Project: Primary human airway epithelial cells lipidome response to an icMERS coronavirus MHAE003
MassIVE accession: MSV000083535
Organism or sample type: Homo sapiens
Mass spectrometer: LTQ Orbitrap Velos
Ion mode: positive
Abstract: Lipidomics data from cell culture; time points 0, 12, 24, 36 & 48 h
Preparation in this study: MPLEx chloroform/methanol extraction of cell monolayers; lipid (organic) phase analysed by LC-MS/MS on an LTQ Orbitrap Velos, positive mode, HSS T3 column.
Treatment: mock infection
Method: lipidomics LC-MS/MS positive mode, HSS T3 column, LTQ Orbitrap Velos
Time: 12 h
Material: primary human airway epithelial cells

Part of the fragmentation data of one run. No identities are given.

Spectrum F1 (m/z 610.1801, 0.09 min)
- > 50 %: 355.070
- 20–50 %: 221.084,285.009,299.062
- 5–20 %: 149.045,167.055,239.095,281.051,400.984,415.036,418.995
- ≤ 5 %: 225.043,344.976,373.081,489.056

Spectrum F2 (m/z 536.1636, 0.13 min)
- > 50 %: 281.051,299.062
- 20–50 %: 149.045,344.976,415.036
- 5–20 %: 167.055,221.084,223.063,239.095,341.018,359.028
- ≤ 5 %: 225.042,326.965,355.069,503.107

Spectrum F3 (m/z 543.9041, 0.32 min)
- > 50 %: 481.439,526.321,527.367
- 20–50 %: 439.484,463.478,482.877,486.718,498.771,499.585,525.521
- 5–20 %: 261.233,269.308,285.180,296.737,325.356,344.113,353.320,383.668,423.750,424.392,435.495,444.319,445.407,453.469,454.378,457.446,459.697,470.238,483.861,485.504,497.859,501.355,502.568,506.055,508.944,528.176

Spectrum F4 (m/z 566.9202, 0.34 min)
- > 50 %: 549.542
- 20–50 %: 485.522,526.323,548.520
- 5–20 %: 125.859,307.119,370.940,379.253,392.818,469.390,477.140,479.428,482.389,487.374,501.374,503.445,504.176,506.591,507.309,510.867,511.562,521.696,522.534,523.500,530.929,531.650,550.689,552.267,555.435,558.755
- ≤ 5 %: 265.301,448.439,449.753,463.492,493.595,535.346

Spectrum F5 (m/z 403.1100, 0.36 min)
- > 50 %: 385.350
- 20–50 %: 357.229,358.191,366.683,386.225
- 5–20 %: 189.213,240.002,263.136,272.178,301.129,319.066,321.234,339.141,340.330,343.159,345.208,347.313,361.310,387.002
- ≤ 5 %: 169.113,190.848,205.254,208.250,211.212,223.962,244.239,257.265,261.316,295.158,305.186,341.081,344.000,349.090,350.429,359.021,360.019

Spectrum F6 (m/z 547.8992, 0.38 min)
- > 50 %: 503.586,530.116,531.217
- 20–50 %: 301.347,417.166,461.535,484.397,487.354,488.288,490.201,502.687,519.289,540.262
- 5–20 %: 215.087,223.227,267.306,283.307,307.204,371.257,380.369,407.439,409.411,418.442,441.375,443.454,446.000,450.279,460.528,466.511,474.163,490.893,501.732,505.124,512.873,513.483,518.306

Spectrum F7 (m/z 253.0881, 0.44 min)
- > 50 %: 195.132
- 20–50 %: 139.093,178.201
- 5–20 %: 137.146,149.120,165.204,168.975,175.131,177.212,199.136,216.785,225.250,237.231
- ≤ 5 %: 110.990,127.028,143.146,171.191,222.154,224.149

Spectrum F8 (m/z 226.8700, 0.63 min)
- > 50 %: 209.241
- 20–50 %: 169.136,191.234
- 5–20 %: 113.126,125.079,181.113,185.154,208.221
- ≤ 5 %: 83.104,100.046,107.145,123.140,134.106,137.157,140.147,169.907

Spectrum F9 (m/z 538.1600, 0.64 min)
- > 50 %: 149.045,283.048,299.062,301.059,417.035
- 20–50 %: 167.055,281.051,300.062,346.974
- 5–20 %: 150.044,151.042,169.052,221.084,223.065,225.057,239.095,282.051,343.016,344.975,345.977,359.029,360.027,361.027,415.037,416.041,505.104
- ≤ 5 %: 114.108,132.855,168.054,173.061,223.169,276.300,331.129,406.673,435.314,454.028

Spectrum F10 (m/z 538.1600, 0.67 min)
- > 50 %: 521.294
- 20–50 %: 505.304
- 5–20 %: 281.227,283.234,520.443
- ≤ 5 %: 282.175,504.356,519.655,521.903

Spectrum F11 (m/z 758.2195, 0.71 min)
- > 50 %: 149.045,281.051,299.061,359.028
- 20–50 %: 167.055,221.084,225.042,341.018,355.069,415.036
- 5–20 %: 184.073,239.094,285.011,344.977,429.087
- ≤ 5 %: 299.303,356.018

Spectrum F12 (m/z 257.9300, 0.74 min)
- > 50 %: 257.932
- 20–50 %: 98.975,106.925,152.859,154.942,172.954,214.951,248.277

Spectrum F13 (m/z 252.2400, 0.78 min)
- > 50 %: 138.130,140.150,153.090
- 20–50 %: 195.251,234.182
- 5–20 %: 192.152,206.225,210.239,235.257
- ≤ 5 %: 118.121,126.165,181.178,193.957,211.030,216.263

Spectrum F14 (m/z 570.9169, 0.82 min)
- > 50 %: 510.999,552.483,553.141,562.798
- 20–50 %: 473.218,513.323,525.855,530.219,554.351
- 5–20 %: 142.091,167.206,197.163,282.228,283.068,321.348,402.677,430.806,431.447,439.290,441.079,446.229,455.309,457.911,479.712,482.247,483.685,484.948,485.955,489.492,490.517,507.560,508.275,527.285,542.704,556.407,565.484

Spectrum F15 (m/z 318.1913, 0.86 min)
- > 50 %: 273.330,300.357,301.216
- 5–20 %: 125.143,127.164,145.148,175.063,178.154,215.886,258.209,259.232,260.314,274.132,301.820
- ≤ 5 %: 87.054,132.956,145.857,155.877,157.199,157.810,162.934,218.200,241.274,257.030,270.276,308.800

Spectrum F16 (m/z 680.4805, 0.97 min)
- > 50 %: 662.866
- 20–50 %: 429.441,563.363,595.209,618.559,621.159,624.747,632.290,635.009,635.664,636.632,671.482
- 5–20 %: 137.072,155.169,346.282,422.220,424.282,440.401,476.211,481.322,495.543,501.336,508.335,533.663,559.114,567.968,582.347,605.344,617.454,624.082,625.407,626.339,637.460,645.571,659.048,663.919

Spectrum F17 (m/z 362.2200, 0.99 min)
- > 50 %: 232.124,317.170,344.219,345.207
- 20–50 %: 257.249,263.310,264.132,299.308,303.000
- 5–20 %: 124.995,133.066,157.201,161.074,177.215,179.042,190.817,251.267,259.020,273.187,281.232,283.287,285.283,290.192,300.210,301.185,302.181,304.149,305.210,318.162,320.067,321.125,326.243,327.324,332.210,334.230,346.103

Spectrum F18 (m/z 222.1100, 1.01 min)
- > 50 %: 204.212
- 20–50 %: 162.108,205.079
- 5–20 %: 58.087,124.014,179.135,181.092,206.114,213.909
- ≤ 5 %: 125.011,138.930,153.163,158.927,167.935

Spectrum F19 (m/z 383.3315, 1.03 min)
- > 50 %: 365.431
- 20–50 %: 247.234,325.276,327.307
- 5–20 %: 109.131,163.165,165.131,243.210,244.216,253.311,257.325,285.070,299.372,321.199,322.160,323.330,324.303,328.273,340.209,341.185,342.049,348.291
- ≤ 5 %: 135.097,152.178,164.042,197.123,236.279,259.304,281.841,311.919,337.202,347.410,353.436,367.120

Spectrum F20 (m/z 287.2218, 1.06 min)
- > 50 %: 177.159,242.957,245.264,269.276
- 20–50 %: 197.108
- 5–20 %: 151.156,155.150,175.123,187.001,189.185,195.167,201.202,213.172,215.156,224.260,225.236,229.161,244.191,245.944,251.160,259.199
- ≤ 5 %: 79.005,116.957,137.173,138.154,179.138,183.146,190.085,200.178,201.840,209.169,216.174,223.119,226.178,256.063,276.758

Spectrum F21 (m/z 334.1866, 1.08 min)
- > 50 %: 271.301,316.252,317.315
- 20–50 %: 113.085,166.941,170.977,274.146,289.272,293.062
- 5–20 %: 109.057,157.080,169.169,175.138,177.963,187.194,198.969,205.172,248.954,252.061,253.308,257.322,260.322,267.121,275.048,276.274,290.202,299.278
- ≤ 5 %: 101.091,145.152,149.012,245.086,273.187,278.190,292.102,305.104

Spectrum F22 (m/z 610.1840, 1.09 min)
- > 50 %: 355.070
- 20–50 %: 221.084,285.009,299.062
- 5–20 %: 149.045,167.055,239.095,281.051,344.976,400.985,415.036,418.994
- ≤ 5 %: 225.043

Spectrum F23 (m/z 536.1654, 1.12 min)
- > 50 %: 281.051,299.062
- 20–50 %: 149.045,344.976,415.036
- 5–20 %: 167.055,221.084,223.063,239.095,341.017,359.028
- ≤ 5 %: 225.043,326.966,355.070,503.106

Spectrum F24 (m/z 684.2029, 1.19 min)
- > 50 %: 359.028
- 20–50 %: 149.045,221.084,225.043,285.010,341.018,355.070
- 5–20 %: 167.055,223.063,239.094,281.050,299.062,400.985,418.996,429.088
- ≤ 5 %: 233.012,324.985,342.995,475.004

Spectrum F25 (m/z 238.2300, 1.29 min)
- > 50 %: 124.148,138.158,139.170,197.060
- 20–50 %: 196.193
- 5–20 %: 152.135,154.144,174.929,178.112,179.231,182.111,192.184,197.812,203.158
- ≤ 5 %: 78.972,111.088,155.170,202.089,211.122,215.159,222.229

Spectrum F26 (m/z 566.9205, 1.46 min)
- > 50 %: 526.037,548.288,549.575
- 20–50 %: 507.100,522.542,531.525,548.944
- 5–20 %: 381.406,393.143,397.282,404.182,415.304,421.287,427.324,444.998,446.028,468.323,469.137,475.274,477.329,482.130,485.357,492.397,494.986,503.083,504.113,504.823,509.330,512.399,523.381,532.406,540.375,544.198,547.022,550.533,552.177

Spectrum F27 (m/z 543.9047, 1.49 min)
- > 50 %: 526.251,527.238
- 20–50 %: 463.567,481.290,487.364,499.752,508.369,525.349
- 5–20 %: 151.168,173.184,207.122,279.788,283.199,289.269,402.936,409.333,411.335,417.376,420.445,421.266,435.340,439.472,444.483,454.250,454.879,457.517,459.317,467.427,480.471,482.250,484.175,485.339,490.348,498.865,513.535,521.439

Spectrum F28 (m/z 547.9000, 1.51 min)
- > 50 %: 530.773
- 20–50 %: 277.224,463.659,485.442,488.217,503.364,504.465,505.389,512.041,520.989,529.599
- 5–20 %: 123.002,139.117,227.743,245.270,260.285,273.262,291.349,295.708,355.325,368.689,378.423,383.378,425.380,427.518,443.217,448.378,449.679,462.294,466.472,467.508,477.782,484.248,487.132,502.390,512.892

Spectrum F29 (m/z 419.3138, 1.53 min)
- > 50 %: 357.370,375.255,402.206,403.418
- 20–50 %: 360.248,377.188
- 5–20 %: 147.177,165.188,171.134,202.935,243.240,269.274,299.239,303.677,315.279,317.094,319.213,322.168,331.049,348.181,358.167,380.111,384.475,385.402,414.365

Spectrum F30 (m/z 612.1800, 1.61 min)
- > 50 %: 355.232,357.236
- 20–50 %: 356.252
- 5–20 %: 221.246,373.211,579.345,595.257
- ≤ 5 %: 222.246,281.200,283.193,358.290,549.244,594.230

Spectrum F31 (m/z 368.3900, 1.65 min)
- > 50 %: 350.389
- 20–50 %: 327.333,351.401
- 5–20 %: 111.132,164.817,224.100,284.343,294.345,297.117,305.368,306.098,310.134,323.096,341.174
- ≤ 5 %: 97.068,123.150,247.920,250.227,265.830,269.950,278.255,281.239,283.184,295.361,308.064,311.093,313.084,324.034,325.086,339.208

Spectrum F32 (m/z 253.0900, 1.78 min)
- > 50 %: 195.162
- 20–50 %: 197.156,208.876
- 5–20 %: 111.036,113.042,151.119,152.118,159.042,167.179,175.227,203.028,212.190

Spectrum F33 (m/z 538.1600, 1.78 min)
- > 50 %: 149.045,299.061,301.058,417.035
- 20–50 %: 167.055,281.051,282.051,283.048,300.062,346.973
- 5–20 %: 150.043,151.041,169.051,221.084,223.065,225.059,343.014,344.976,345.975,359.028,360.030,361.025,415.033,416.035
- ≤ 5 %: 153.201,175.973,222.230,239.095,252.899,328.962,341.022,357.066,490.204,522.446

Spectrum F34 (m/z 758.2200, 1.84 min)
- > 50 %: 299.061,359.028,415.036
- 20–50 %: 149.044,221.084,225.043,281.051,341.017,355.069,429.088
- 5–20 %: 167.055,184.073,239.094,285.009,344.975,474.999,503.103
- ≤ 5 %: 146.972,169.157,520.981

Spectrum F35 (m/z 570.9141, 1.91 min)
- > 50 %: 530.200,552.690,553.741,554.425
- 20–50 %: 451.479,485.414,511.097,535.308
- 5–20 %: 232.253,321.723,353.395,355.319,370.312,397.151,430.103,431.316,439.384,455.371,473.107,482.696,487.163,490.348,499.180,507.478,508.771,509.617,513.049,515.681,525.423,526.049,527.235,531.108,536.396,537.485,545.281,562.968

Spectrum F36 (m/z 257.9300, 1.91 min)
- > 50 %: 257.932
- 5–20 %: 113.947,118.035,160.028,165.885,196.964,214.952

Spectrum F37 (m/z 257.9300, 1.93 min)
- > 50 %: 197.010,223.183,230.204,240.232
- 20–50 %: 212.059,217.139
- 5–20 %: 101.936,123.835,142.162,204.177,206.108,216.189,219.223,248.952
- ≤ 5 %: 99.851,174.219,218.174

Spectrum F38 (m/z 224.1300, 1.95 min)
- > 50 %: 152.166,207.230
- 20–50 %: 164.141,182.218,183.109
- 5–20 %: 110.134,125.028,132.058,135.118,155.205,156.196,165.099,165.978,174.206,178.162,179.127,209.156
- ≤ 5 %: 136.846,171.823,175.805,180.228,204.800

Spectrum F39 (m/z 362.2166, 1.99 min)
- > 50 %: 149.023
- 5–20 %: 95.085,115.845,204.939,302.039,315.896,327.302

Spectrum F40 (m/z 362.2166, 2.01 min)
- > 50 %: 247.170
- 20–50 %: 149.031,265.316,345.345
- 5–20 %: 301.126,303.079,307.344,319.191,321.232
- ≤ 5 %: 159.031,161.181,181.200,217.104,221.153,247.877,275.161,287.126,291.143,302.106,304.315,318.333,320.216,322.264,333.167,335.373
